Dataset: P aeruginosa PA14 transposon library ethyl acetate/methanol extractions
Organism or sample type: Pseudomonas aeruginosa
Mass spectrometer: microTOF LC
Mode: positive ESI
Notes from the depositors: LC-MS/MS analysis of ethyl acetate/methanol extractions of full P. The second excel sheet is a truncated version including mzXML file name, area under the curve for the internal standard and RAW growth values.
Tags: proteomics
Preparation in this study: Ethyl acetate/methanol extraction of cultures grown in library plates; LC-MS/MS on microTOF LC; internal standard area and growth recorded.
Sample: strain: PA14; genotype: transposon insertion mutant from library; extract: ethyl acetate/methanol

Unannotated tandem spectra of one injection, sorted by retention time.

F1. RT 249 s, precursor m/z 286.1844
mz,intensity
130.0660,13
147.0694,18
158.0600,23
159.0666,100
162.0536,30
172.0757,33
175.0617,71
183.0675,23
184.0749,68
185.0832,14
186.0575,29
188.0751,19
198.0919,54
199.0996,13
201.0778,15
202.0833,14
212.1097,18
284.2014,27

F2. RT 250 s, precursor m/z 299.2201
mz,intensity
83.9145,8
159.0657,72
160.0712,14
161.0757,11
168.0747,7
172.0737,100
173.0842,18
182.0804,11
184.0726,10
198.0882,12
200.0997,9
202.1004,10
210.0976,8
216.0989,7
242.1580,10
296.2091,8
297.1961,13
299.2213,42

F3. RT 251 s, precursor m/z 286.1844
mz,intensity
146.0590,13
156.0794,13
158.0601,22
159.0671,100
160.0731,17
162.0544,14
172.0742,38
175.0623,52
183.0670,12
184.0733,73
185.0797,21
186.0654,27
188.0707,12
198.0916,58
199.0930,18
202.0849,16
212.1088,17
240.1344,9

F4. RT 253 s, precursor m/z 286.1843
mz,intensity
158.0602,9
159.0666,35
162.0572,9
172.0744,14
175.0615,28
176.0691,5
183.0665,8
184.0753,30
185.0819,5
186.0666,8
188.0714,11
198.0906,34
200.0751,7
201.0773,5
212.1048,7
226.1209,4
284.2046,5
286.1801,100

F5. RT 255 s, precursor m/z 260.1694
mz,intensity
146.0600,6
147.0687,8
175.0632,39
176.0670,5
186.0547,2
188.0717,9
189.0788,2
258.1582,2
260.1666,100

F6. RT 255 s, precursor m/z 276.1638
mz,intensity
146.0594,17
147.0668,16
159.0675,28
160.0733,6
162.0533,7
172.0746,11
175.0635,100
176.0698,11
186.0934,9
188.0697,25
189.0754,8
202.0868,18
273.2031,6
274.1832,67
276.1609,38

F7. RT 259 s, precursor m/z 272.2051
mz,intensity
159.0684,57
160.0715,6
168.0813,4
172.0759,24
173.0814,4
184.0766,31
185.0819,16
186.0887,7
198.0922,3
270.1867,38
272.2019,100

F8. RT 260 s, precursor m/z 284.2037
mz,intensity
130.0643,16
146.0560,21
156.0780,17
158.0612,37
159.0679,79
172.0765,40
174.0538,21
175.0622,35
183.0666,26
184.0753,100
185.0811,29
186.0574,45
188.0724,26
198.0905,86
202.0823,16
212.1066,35
226.1201,20
284.2003,53

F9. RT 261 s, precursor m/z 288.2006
mz,intensity
146.0583,4
158.0593,6
159.0675,40
160.0713,5
162.0538,8
172.0757,12
175.0607,13
176.0675,6
183.0667,4
184.0749,17
185.0809,5
186.0877,16
188.0707,4
198.0904,16
199.0969,3
212.1062,3
286.1819,39
288.1969,100

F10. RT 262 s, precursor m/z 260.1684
mz,intensity
104.0537,2
146.0579,7
147.0659,10
174.0569,3
175.0634,46
176.0685,8
186.0546,29
187.0588,11
188.0694,7
200.0724,6
201.0762,2
202.0868,2
258.1493,22
260.1645,100

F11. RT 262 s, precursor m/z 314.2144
mz,intensity
146.0539,13
159.0697,39
162.0539,20
172.0765,22
173.0861,10
176.0691,19
184.0695,12
185.0788,9
188.0704,12
196.0750,9
198.0914,19
199.0970,10
202.0823,12
212.1166,9
224.1082,13
272.2078,9
298.2153,9
314.2123,100

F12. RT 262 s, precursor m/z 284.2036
mz,intensity
146.0602,13
158.0597,19
159.0690,41
160.0743,12
162.0544,22
172.0761,26
174.0556,16
175.0635,23
183.0683,29
184.0741,100
185.0834,22
186.0565,26
188.0692,13
198.0919,95
199.0923,12
212.1057,22
240.1346,19
284.1999,14

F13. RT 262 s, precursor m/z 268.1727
mz,intensity
159.0672,24
168.0808,13
172.0758,16
184.0752,100
185.0829,44
186.0896,11
198.0909,8

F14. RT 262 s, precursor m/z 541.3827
mz,intensity
172.0729,7
270.1867,100
271.1897,24
272.2019,92
273.2041,14
286.1767,5

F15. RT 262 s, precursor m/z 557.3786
mz,intensity
270.1857,80
271.1866,19
272.2012,82
273.2020,9
284.2050,4
286.1785,100
287.1812,31
288.1992,36
289.1997,9
308.8795,4

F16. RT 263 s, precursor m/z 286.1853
mz,intensity
146.0585,10
158.0585,26
159.0674,100
160.0711,13
162.0546,24
172.0756,33
174.0537,11
175.0607,35
183.0671,30
184.0738,93
185.0811,19
186.0824,15
188.0684,12
198.0906,91
199.0936,18
212.1047,17
226.1222,9
240.1352,10

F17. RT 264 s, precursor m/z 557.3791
mz,intensity
198.0969,6
270.1849,100
271.1871,22
272.2012,66
273.1988,10
284.1966,5
285.1776,9
286.1800,87
287.1830,10
288.1927,26
289.2000,5

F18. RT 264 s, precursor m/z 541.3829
mz,intensity
185.0855,5
270.1849,100
271.1853,26
272.2019,67
273.2011,13
286.1795,8

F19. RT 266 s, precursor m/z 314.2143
mz,intensity
110.0674,9
158.0650,13
159.0668,51
160.0745,22
162.0574,19
172.0731,45
174.0534,28
175.0569,28
184.0727,32
185.0816,12
186.0871,10
188.0711,13
189.0755,8
200.1060,14
203.1615,7
212.1035,8
312.2004,19
314.2101,100

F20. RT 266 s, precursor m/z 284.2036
mz,intensity
145.0493,16
146.0626,16
158.0576,21
159.0665,100
160.0710,28
162.0570,29
170.0630,19
172.0748,57
174.0510,34
175.0644,98
184.0748,81
185.0813,21
186.0568,82
188.0746,31
198.0894,52
202.0885,18
212.1004,18
268.1734,16

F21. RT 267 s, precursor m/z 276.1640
mz,intensity
146.0579,5
147.0658,6
160.0740,8
175.0625,40
176.0672,8
188.0702,12
189.0765,5
273.2026,15
274.1828,100

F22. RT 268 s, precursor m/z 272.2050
mz,intensity
159.0688,51
160.0729,7
168.0798,4
172.0765,22
173.0808,5
175.0625,9
184.0767,32
185.0830,22
186.0886,7
188.0720,3
198.0914,3
270.1866,42
272.2022,100

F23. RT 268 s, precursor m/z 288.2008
mz,intensity
130.0661,1
146.0596,3
147.0675,2
158.0611,3
159.0677,24
160.0703,2
162.0544,7
172.0751,7
173.0831,1
175.0626,16
176.0680,4
186.0864,8
188.0719,6
200.1072,1
202.0858,1
270.1834,2
286.1803,11
288.1967,100

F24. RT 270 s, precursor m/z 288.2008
mz,intensity
146.0570,11
147.0673,8
158.0614,8
159.0672,100
160.0694,9
162.0541,21
163.0579,6
172.0762,22
173.0861,6
174.0503,4
175.0612,53
176.0681,10
186.0870,33
188.0700,11
202.0856,5
214.1239,6
270.1839,8
286.1814,33

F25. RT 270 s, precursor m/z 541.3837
mz,intensity
270.1861,100
271.1901,19
272.2018,91
273.2036,13

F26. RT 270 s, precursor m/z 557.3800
mz,intensity
159.0634,5
270.1821,100
271.1898,20
272.2018,97
273.2032,19
284.2002,25
285.2089,8
288.1954,76

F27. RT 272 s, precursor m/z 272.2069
mz,intensity
159.0682,100
160.0722,11
172.0764,38
173.0804,9
175.0631,5
184.0754,27
185.0817,12
186.0893,7
270.1858,27

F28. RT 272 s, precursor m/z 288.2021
mz,intensity
158.0599,3
159.0681,35
160.0716,3
162.0547,8
172.0752,8
173.0811,2
175.0632,5
186.0902,9
270.1850,2
286.1848,2
288.1979,100

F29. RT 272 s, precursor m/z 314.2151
mz,intensity
120.0469,11
130.0637,8
146.0641,9
158.0656,9
159.0653,39
160.0727,16
172.0745,31
175.0634,29
176.0642,8
184.0759,30
188.0692,26
196.0760,9
198.0898,16
216.1001,19
217.1049,8
296.1965,15
312.1999,14
314.2120,100

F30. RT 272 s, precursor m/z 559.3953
mz,intensity
270.1846,42
271.1879,6
272.2008,77
273.2041,16
288.1932,100
289.1948,20
